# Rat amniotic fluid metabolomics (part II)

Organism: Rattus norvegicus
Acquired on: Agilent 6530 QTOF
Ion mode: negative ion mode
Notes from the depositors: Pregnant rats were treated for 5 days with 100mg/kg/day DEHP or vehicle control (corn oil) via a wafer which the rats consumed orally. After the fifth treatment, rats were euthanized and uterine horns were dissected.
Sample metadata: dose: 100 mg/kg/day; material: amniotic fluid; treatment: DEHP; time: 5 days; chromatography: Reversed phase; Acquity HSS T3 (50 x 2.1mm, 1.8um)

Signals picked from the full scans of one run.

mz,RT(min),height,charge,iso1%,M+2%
974.490,24.23,1.9e3,1,48,-
846.584,24.23,1.4e3,-,-,-
838.574,24.23,9.3e2,1,54,-
906.503,24.23,2.5e3,1,52,-
912.514,24.23,2.2e3,1,56,-
886.554,24.23,1.3e3,-,-,-
209.921,24.23,1.3e3,-,-,-
902.490,24.23,1.2e3,-,-,-
817.570,24.24,4.8e3,1,47,-
102.939,24.24,3.2e3,-,-,-
807.542,24.24,1.4e3,1,42,73
404.168,24.24,9.5e2,-,-,-
739.552,24.25,4.3e3,1,49,42
619.288,24.25,2.4e3,-,-,-
879.539,24.25,2.3e3,1,48,-
947.526,24.25,1.6e3,1,48,-
835.519,24.25,1.2e3,-,-,-
762.511,24.26,2.9e3,1,55,-
885.550,24.26,2.5e3,-,-,-
184.898,24.26,1.7e3,-,-,-
232.922,24.26,1.2e3,-,-,-
770.516,24.27,1.1e3,-,-,-
215.033,24.27,9.5e2,-,-,-
138.894,24.28,3.6e3,-,-,-
918.546,24.28,2.5e3,1,62,20
352.917,24.28,2.4e3,-,-,-
128.880,24.28,2.1e3,-,-,-
840.532,24.28,2.1e3,1,61,-
194.923,24.28,1.7e3,-,-,-
381.261,24.28,1.2e3,1,38,-
393.150,24.28,1.1e3,-,-,-
981.510,24.28,9.4e2,-,-,-
348.948,24.28,1.7e3,-,-,-
140.899,24.28,1.3e3,-,-,-
761.579,24.29,3.6e3,-,-,-
134.864,24.29,3.2e3,-,-,-
130.878,24.29,2.2e3,-,-,-
554.205,24.29,1.4e3,-,-,-
544.177,24.30,1.1e3,-,-,-
376.925,24.30,1.1e3,-,-,-
546.170,24.30,9.9e2,-,-,-
233.862,24.31,1.2e3,-,-,-
171.139,24.32,2.7e3,1,15,-
195.812,24.32,1.5e3,-,-,-
363.946,24.32,1.3e3,-,-,-
221.901,24.33,1.4e3,-,-,-
284.267,24.33,1.4e3,-,-,-
215.957,24.33,1.1e3,-,-,-
323.216,24.33,9.4e2,-,-,-
738.509,24.33,4.3e3,1,61,-
159.947,24.33,3.0e3,-,-,-
121.906,24.33,1.4e3,-,-,-
219.954,24.33,1.1e3,-,-,-
431.194,24.33,9.6e2,-,-,-
173.958,24.34,4.7e3,-,-,-
962.535,24.34,4.2e3,1,60,23
885.537,24.34,2.4e3,-,-,-
456.218,24.34,2.1e3,1,36,-
952.504,24.34,1.3e3,1,70,58
746.515,24.34,1.0e3,-,-,-
428.187,24.35,3.1e3,-,-,-
884.519,24.35,3.0e3,-,-,-
946.493,24.35,1.4e3,1,57,51
400.156,24.35,1.3e3,-,-,-
171.946,24.35,1.2e3,-,-,-
913.510,24.35,1.1e3,1,41,-
391.288,24.36,2.3e3,-,-,-
403.164,24.36,1.9e3,1,29,-
886.528,24.36,1.8e3,1,43,-
150.933,24.36,9.7e2,-,-,-
766.546,24.37,1.1e3,-,-,-
131.077,24.37,1.0e3,-,-,-
661.369,24.38,1.3e3,1,37,77
175.958,24.38,1.1e3,-,-,-
391.352,24.38,9.6e2,-,-,-
232.918,24.38,1.5e3,-,-,-
840.581,24.38,1.2e3,1,58,-
788.528,24.38,1.1e3,1,58,-
671.402,24.38,1.1e3,-,-,-
405.161,24.38,9.5e2,-,-,-
775.598,24.39,1.3e3,-,-,-
400.161,24.39,1.1e3,-,-,-
858.540,24.39,9.8e2,1,79,-
227.201,24.40,3.0e3,-,-,-
849.614,24.40,2.8e3,1,62,-
876.576,24.40,1.7e3,-,-,-
321.219,24.40,1.6e3,-,-,-
429.189,24.40,1.2e3,1,30,-
888.511,24.40,1.0e3,1,72,-
269.247,24.40,1.0e3,-,-,-
932.518,24.41,2.5e3,1,63,26
938.533,24.41,2.5e3,1,59,26
860.521,24.41,2.0e3,1,48,49
393.145,24.41,1.1e3,-,-,-
928.507,24.41,9.5e2,1,54,56
362.945,24.42,3.4e3,-,-,-
207.924,24.42,2.7e3,-,-,-
182.899,24.42,2.5e3,-,-,-
217.867,24.42,1.0e3,-,-,-
193.857,24.43,1.7e3,-,-,-
187.874,24.43,1.0e3,-,-,-
205.840,24.43,5.1e3,-,-,-
159.949,24.43,2.6e3,-,-,-
193.942,24.43,1.3e3,-,-,-
127.871,24.43,1.1e3,-,-,-
201.889,24.44,4.0e3,-,-,-
195.810,24.44,1.8e3,-,-,-
215.870,24.44,1.3e3,-,-,-
353.342,24.44,1.3e3,-,-,-
179.841,24.44,1.2e3,-,-,-
189.869,24.44,1.0e3,-,-,-
207.837,24.45,4.4e3,-,-,-
209.834,24.45,1.5e3,-,-,-
136.862,24.45,1.3e3,-,-,-
271.835,24.45,1.2e3,-,-,-
269.838,24.45,1.1e3,-,-,-
894.535,24.46,1.1e3,-,-,-
838.600,24.46,1.0e3,1,61,-
842.548,24.47,3.0e3,1,53,59
197.808,24.47,2.2e3,-,-,-
191.862,24.47,1.8e3,-,-,-
982.533,24.47,1.6e3,1,46,-
174.868,24.47,1.3e3,-,-,-
910.534,24.47,1.3e3,1,47,-
838.590,24.47,1.1e3,1,57,-
235.857,24.47,1.0e3,-,-,-
920.562,24.48,3.7e3,1,57,-
203.885,24.48,2.2e3,-,-,-
988.550,24.48,1.4e3,1,59,-
233.861,24.48,1.1e3,-,-,-
790.557,24.48,1.9e3,1,49,-
198.931,24.48,1.3e3,-,-,-
369.239,24.49,1.3e3,-,-,-
148.932,24.50,1.7e3,-,-,-
790.564,24.50,1.7e3,1,55,-
586.267,24.51,4.2e3,1,37,73
590.219,24.52,4.5e3,1,41,94
596.294,24.52,3.1e3,1,35,40
140.897,24.52,1.2e3,-,-,-
545.294,24.52,1.1e3,-,-,-
260.909,24.52,9.9e2,-,-,-
814.501,24.53,4.9e3,1,51,18
876.474,24.53,2.2e3,1,44,-
944.462,24.53,2.0e3,1,55,21
594.211,24.53,1.6e3,1,39,-
804.478,24.53,1.3e3,-,-,-
519.406,24.53,2.0e3,1,36,-
882.488,24.53,1.9e3,1,66,-
877.473,24.53,1.2e3,-,-,-
134.888,24.54,4.5e3,-,-,-
174.870,24.54,1.1e3,-,-,-
173.957,24.55,3.2e3,-,-,-
194.926,24.55,1.4e3,-,-,-
905.558,24.58,2.5e3,-,-,-
911.570,24.58,2.2e3,1,47,-
598.496,24.58,2.1e3,1,46,40
973.543,24.58,1.6e3,1,65,-
162.933,24.58,9.6e2,-,-,-
788.975,24.59,4.1e3,1,21,-
833.556,24.59,1.4e3,1,59,62
512.282,24.59,1.3e3,-,-,-
606.201,24.59,1.3e3,-,-,-
248.962,24.60,3.1e3,-,-,-
838.594,24.60,2.4e3,1,56,-
164.836,24.60,2.3e3,-,-,-
562.294,24.60,1.7e3,-,-,-
169.834,24.60,1.6e3,-,-,-
180.900,24.60,1.6e3,-,-,-
892.622,24.60,1.4e3,1,62,-
411.241,24.60,1.3e3,-,-,-
502.271,24.60,1.3e3,-,-,-
774.606,24.61,4.9e3,-,-,-
293.179,24.61,4.6e3,1,14,-
172.869,24.61,3.7e3,-,-,-
434.237,24.61,2.9e3,1,31,-
215.033,24.61,2.5e3,-,-,-
393.172,24.61,1.9e3,1,21,-
528.271,24.61,1.8e3,-,-,-
126.881,24.61,1.7e3,-,-,-
483.279,24.61,1.6e3,-,-,-
529.277,24.61,1.5e3,-,-,-
848.618,24.61,1.5e3,1,75,-
861.543,24.61,1.4e3,-,-,-
818.551,24.61,1.3e3,1,69,67
886.546,24.61,1.3e3,1,32,-
221.946,24.61,1.3e3,-,-,-
171.868,24.61,1.2e3,-,-,-
307.194,24.61,1.2e3,-,-,-
179.055,24.61,1.1e3,-,-,-
792.525,24.61,1.0e3,-,-,-
533.263,24.61,1.0e3,-,-,-
894.590,24.61,9.6e2,-,-,-
312.172,24.61,9.4e2,-,-,-
217.032,24.61,9.4e2,-,-,-
170.870,24.62,4.2e3,-,-,-
670.472,24.62,3.5e3,1,57,-
500.296,24.62,3.2e3,-,-,-
211.917,24.62,3.1e3,-,-,-
791.509,24.62,2.1e3,-,-,-
555.268,24.62,2.0e3,-,-,-
367.219,24.62,1.7e3,-,-,-
501.293,24.62,1.5e3,-,-,-
920.460,24.62,1.5e3,1,51,-
169.869,24.62,1.4e3,-,-,-
484.276,24.62,1.4e3,-,-,-
762.563,24.62,1.4e3,-,-,-
513.281,24.62,1.2e3,-,-,-
858.506,24.62,1.1e3,-,-,-
830.565,24.62,1.1e3,-,-,-
383.185,24.62,1.1e3,-,-,-
167.836,24.62,1.1e3,-,-,-
518.301,24.62,1.1e3,-,-,-
780.471,24.62,1.0e3,-,-,-
213.914,24.62,1.0e3,-,-,-
564.293,24.62,9.8e2,-,-,-
540.245,24.62,9.7e2,1,57,-
542.240,24.63,3.7e3,1,34,79
560.216,24.63,3.0e3,1,32,-
520.244,24.63,2.0e3,1,50,56
179.898,24.63,1.4e3,-,-,-
489.216,24.63,1.4e3,-,-,-
814.589,24.63,1.1e3,-,-,-
808.609,24.63,1.6e3,1,52,-
608.199,24.63,1.2e3,-,-,-
137.896,24.63,9.6e2,-,-,-
550.186,24.64,4.0e3,1,30,-
620.217,24.65,1.2e3,1,44,76
841.555,24.65,1.2e3,-,-,-
159.947,24.68,2.6e3,-,-,-
851.628,24.68,2.1e3,-,-,-
982.522,24.68,1.5e3,1,60,32
698.511,24.68,9.7e2,-,-,-
908.518,24.68,5.2e3,1,50,23
914.535,24.68,4.4e3,1,47,19
976.506,24.68,4.1e3,1,51,21
904.520,24.68,1.4e3,-,-,-
966.483,24.68,1.4e3,1,68,53
898.493,24.68,1.4e3,-,-,-
864.515,24.68,1.4e3,-,-,-
348.944,24.68,1.2e3,-,-,-
367.359,24.69,1.4e3,-,-,-
838.531,24.69,1.1e3,1,56,-
586.499,24.70,1.5e3,1,42,-
193.944,24.72,1.2e3,-,-,-
194.924,24.73,1.8e3,-,-,-
199.804,24.73,9.5e2,-,-,-
352.917,24.73,2.0e3,-,-,-
393.154,24.73,1.2e3,-,-,-
878.588,24.73,1.0e3,-,-,-
816.521,24.74,2.3e3,1,51,-
836.564,24.74,1.8e3,-,-,-
130.877,24.74,1.7e3,-,-,-
174.868,24.74,1.6e3,-,-,-
884.505,24.74,1.2e3,-,-,-
878.487,24.74,1.2e3,1,51,-
896.563,24.74,1.1e3,-,-,-
818.544,24.74,1.1e3,1,50,-
830.573,24.74,1.0e3,-,-,-
260.908,24.74,9.6e2,-,-,-
946.477,24.75,1.1e3,1,53,-
812.581,24.76,4.7e3,1,51,16
138.895,24.76,3.5e3,-,-,-
195.812,24.76,1.7e3,-,-,-
184.898,24.76,1.6e3,-,-,-
880.567,24.76,1.2e3,-,-,-
159.946,24.77,2.2e3,-,-,-
148.930,24.77,1.9e3,-,-,-
284.267,24.77,1.5e3,-,-,-
801.614,24.78,1.3e3,-,-,-
171.945,24.78,1.0e3,-,-,-
301.239,24.78,1.1e3,-,-,-
788.579,24.78,1.0e3,-,-,-
716.523,24.79,3.0e3,1,36,18
219.954,24.79,1.0e3,-,-,-
428.187,24.80,3.2e3,-,-,-
231.931,24.80,2.8e3,-,-,-
456.218,24.80,1.7e3,-,-,-
159.949,24.81,3.0e3,-,-,-
218.954,24.81,2.9e3,-,-,-
930.525,24.81,1.7e3,1,49,50
698.910,24.81,1.2e3,-,-,-
940.550,24.82,4.7e3,1,54,23
924.509,24.82,1.7e3,1,45,55
540.313,24.82,1.6e3,1,52,-
724.526,24.82,1.2e3,1,42,-
862.539,24.83,3.8e3,1,48,49
203.972,24.83,3.1e3,-,-,-
890.522,24.83,2.1e3,1,62,26
992.499,24.83,1.4e3,1,66,52
766.537,24.83,1.3e3,1,47,-
400.158,24.83,1.2e3,-,-,-
85.947,24.83,9.5e2,-,-,-
192.928,24.83,4.1e3,-,-,-
159.979,24.83,1.5e3,-,-,-
180.903,24.83,1.0e3,-,-,-
855.591,24.84,1.2e3,-,-,-
958.513,24.84,9.4e2,1,52,-
209.921,24.85,1.5e3,-,-,-
381.261,24.85,1.3e3,-,-,-
215.957,24.85,1.1e3,-,-,-
348.948,24.86,1.8e3,1,33,-
194.924,24.86,1.7e3,-,-,-
226.976,24.86,1.4e3,-,-,-
767.580,24.87,1.1e3,-,-,-
778.603,24.88,3.3e3,-,-,-
362.945,24.88,3.0e3,1,34,-
207.923,24.88,2.9e3,-,-,-
790.543,24.88,2.4e3,1,55,-
148.933,24.88,2.0e3,-,-,-
845.596,24.88,1.5e3,-,-,-
140.896,24.88,1.1e3,-,-,-
376.926,24.88,1.1e3,-,-,-
150.933,24.88,1.0e3,-,-,-
171.138,24.88,2.5e3,-,-,-
877.646,24.88,1.8e3,-,-,-
779.596,24.88,1.4e3,-,-,-
221.903,24.88,1.4e3,-,-,-
827.629,24.89,1.3e3,-,-,-
906.584,24.89,1.3e3,-,-,-
199.805,24.89,1.2e3,-,-,-
369.239,24.89,1.1e3,-,-,-
182.900,24.90,2.3e3,-,-,-
907.582,24.90,1.5e3,-,-,-
215.870,24.90,1.5e3,-,-,-
828.587,24.90,1.4e3,-,-,-
868.564,24.90,1.2e3,1,59,-
233.861,24.90,9.8e2,-,-,-
946.582,24.91,1.8e3,1,60,21
184.898,24.91,1.8e3,-,-,-
195.813,24.91,1.5e3,-,-,-
269.839,24.91,1.1e3,-,-,-
187.874,24.91,1.0e3,-,-,-
748.529,24.92,3.8e3,1,52,-
197.808,24.92,2.2e3,-,-,-
348.951,24.92,1.8e3,-,-,-
134.888,24.93,4.4e3,-,-,-
203.886,24.94,2.5e3,-,-,-
742.539,24.94,2.5e3,1,49,-
393.159,24.94,1.2e3,-,-,-
125.873,24.95,1.4e3,-,-,-
393.153,24.95,1.2e3,-,-,-
964.490,24.97,1.4e3,1,44,-
348.945,24.97,1.4e3,-,-,-
896.498,24.97,1.4e3,1,52,-
173.958,24.98,4.9e3,-,-,-
902.517,24.98,1.2e3,1,64,57
834.528,24.98,3.1e3,1,53,18
391.288,24.98,2.3e3,-,-,-
148.929,24.98,1.5e3,-,-,-
429.190,24.98,1.2e3,-,-,-
528.276,24.98,9.5e2,-,-,-
980.535,24.99,1.6e3,1,59,49
912.551,25.00,3.0e3,1,57,51
113.988,25.00,9.5e2,-,-,-
824.506,25.00,9.3e2,-,-,-
990.567,25.01,4.0e3,1,52,-
941.539,25.01,1.2e3,1,44,-
219.952,25.01,9.5e2,-,-,-
159.948,25.02,2.7e3,-,-,-
115.955,25.02,2.2e3,-,-,-
215.958,25.02,9.6e2,-,-,-
571.496,25.03,1.8e3,1,44,42
974.523,25.03,1.2e3,1,58,-
581.527,25.03,1.2e3,-,-,-
431.194,25.03,1.0e3,-,-,-
307.196,25.03,1.1e3,-,-,-
667.472,25.03,1.0e3,1,52,-
790.596,25.04,4.5e3,1,51,61
886.566,25.04,1.7e3,1,70,-
400.156,25.04,1.3e3,-,-,-
148.932,25.05,1.9e3,-,-,-
327.185,25.05,1.1e3,-,-,-
171.945,25.05,1.1e3,-,-,-
344.093,25.05,1.0e3,-,-,-
403.164,25.06,1.7e3,-,-,-
967.567,25.06,1.3e3,1,46,-
820.563,25.07,5.1e3,1,47,50
960.549,25.07,3.2e3,1,53,27
256.236,25.07,2.2e3,-,-,-
774.544,25.07,1.6e3,1,54,-
696.488,25.08,3.4e3,1,60,-
227.201,25.08,3.3e3,-,-,-
888.553,25.08,2.0e3,1,51,60
193.942,25.08,1.2e3,-,-,-
232.921,25.08,1.3e3,-,-,-
393.158,25.08,1.1e3,-,-,-
966.565,25.09,2.8e3,-,-,-
203.885,25.09,2.3e3,-,-,-
956.538,25.09,1.1e3,1,48,57
348.951,25.10,1.5e3,1,33,-
201.888,25.11,3.5e3,-,-,-
853.645,25.11,1.9e3,-,-,-
381.373,25.11,1.6e3,-,-,-
188.946,25.11,9.4e2,-,-,-
243.883,25.11,9.3e2,-,-,-
233.860,25.12,9.5e2,-,-,-
880.609,25.13,1.9e3,-,-,-
127.871,25.13,1.1e3,-,-,-
269.841,25.13,1.0e3,-,-,-
768.523,25.14,1.4e3,1,57,-
